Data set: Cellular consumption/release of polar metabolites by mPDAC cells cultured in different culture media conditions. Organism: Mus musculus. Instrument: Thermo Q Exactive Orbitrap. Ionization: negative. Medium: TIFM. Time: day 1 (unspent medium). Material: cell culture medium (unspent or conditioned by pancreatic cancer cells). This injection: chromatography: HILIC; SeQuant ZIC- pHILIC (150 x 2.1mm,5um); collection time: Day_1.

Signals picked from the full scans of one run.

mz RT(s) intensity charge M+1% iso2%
136.045 7 3.1e4 - - -
141.925 9 3.4e4 - - -
159.477 14 3.4e4 - - -
753.662 15 2.0e4 - - -
423.947 18 2.5e4 - - -
76.971 19 1.2e5 - - -
94.985 24 3.0e4 - - -
360.891 24 1.9e4 - - -
94.994 25 2.3e4 - - -
159.473 27 3.1e4 - - -
423.933 27 2.4e4 - - -
87.009 29 3.2e4 - - -
159.470 35 3.0e4 - - -
85.030 40 4.9e4 - - -
423.940 40 3.7e4 - - -
553.721 41 2.1e4 - - -
76.971 42 1.2e5 - - -
553.696 43 1.9e4 - - -
423.920 44 2.9e4 - - -
637.892 44 2.7e4 - - -
865.186 51 2.0e4 - - -
115.005 57 3.9e4 - - -
94.985 57 3.8e4 - - -
136.045 58 2.1e4 - - -
98.968 59 2.1e5 - - -
76.971 59 1.1e5 - - -
159.476 59 3.3e4 - - -
553.735 59 2.0e4 - - -
184.970 60 3.1e4 - - -
162.961 60 2.3e4 - - -
159.472 61 2.5e4 - - -
136.045 65 2.0e4 - - -
98.968 66 1.8e5 - - -
96.978 66 1.2e5 - - -
76.971 66 1.1e5 - - -
93.010 66 2.5e4 - - -
141.925 68 4.2e4 - - -
167.059 68 2.2e4 - - -
423.914 69 3.0e4 - - -
159.478 74 2.8e4 - - -
96.978 76 1.4e5 - - -
105.937 77 3.4e4 - - -
94.978 80 4.2e4 - - -
637.890 80 2.4e4 - - -
252.886 85 6.5e4 - - -
115.922 85 2.6e4 - - -
80.966 86 3.9e4 - - -
182.962 86 2.7e4 - - -
93.010 86 2.1e4 - - -
107.935 86 2.1e4 - - -
137.992 89 2.4e4 - - -
184.970 91 2.7e4 - - -
411.093 93 4.4e4 - - -
136.045 98 2.0e4 - - -
553.724 98 1.9e4 - - -
277.966 99 2.9e4 - - -
423.957 100 2.2e4 - - -
499.153 100 2.1e4 - - -
115.005 102 3.8e4 - - -
76.971 103 1.2e5 - - -
208.936 103 4.7e4 - - -
78.920 103 2.0e4 - - -
87.009 104 3.4e4 - - -
210.934 104 2.4e4 - - -
96.978 105 1.7e5 - - -
184.063 106 2.5e4 - - -
240.145 106 2.5e4 - - -
122.977 106 2.3e4 - - -
292.194 106 1.9e4 - - -
783.630 108 3.5e4 - - -
129.057 108 3.3e4 - - -
813.661 108 3.0e4 - - -
873.711 109 6.0e4 - - -
708.599 109 4.1e4 - - -
878.688 110 1.6e5 - - -
787.662 110 1.4e5 - - -
796.627 110 1.0e5 - - -
809.693 110 9.3e4 - - -
86.407 110 3.5e4 - - -
856.676 111 2.5e5 - - -
797.638 111 1.7e5 - - -
395.248 112 2.2e5 - - -
875.669 112 1.7e5 - - -
239.062 112 1.7e5 - - -
465.293 112 1.0e5 - - -
74.763 112 7.3e4 - - -
387.188 113 2.2e5 - - -
255.193 113 1.9e5 - - -
165.042 113 1.9e5 - - -
337.208 113 1.9e5 - - -
273.631 113 1.8e5 - - -
824.647 113 1.5e5 - - -
890.744 113 1.4e5 - - -
321.213 113 1.3e5 - - -
313.081 113 1.3e5 - - -
523.370 113 1.3e5 - - -
826.664 113 1.1e5 - - -
811.707 113 1.0e5 - - -
119.947 113 8.7e4 - - -
158.589 113 8.2e4 - - -
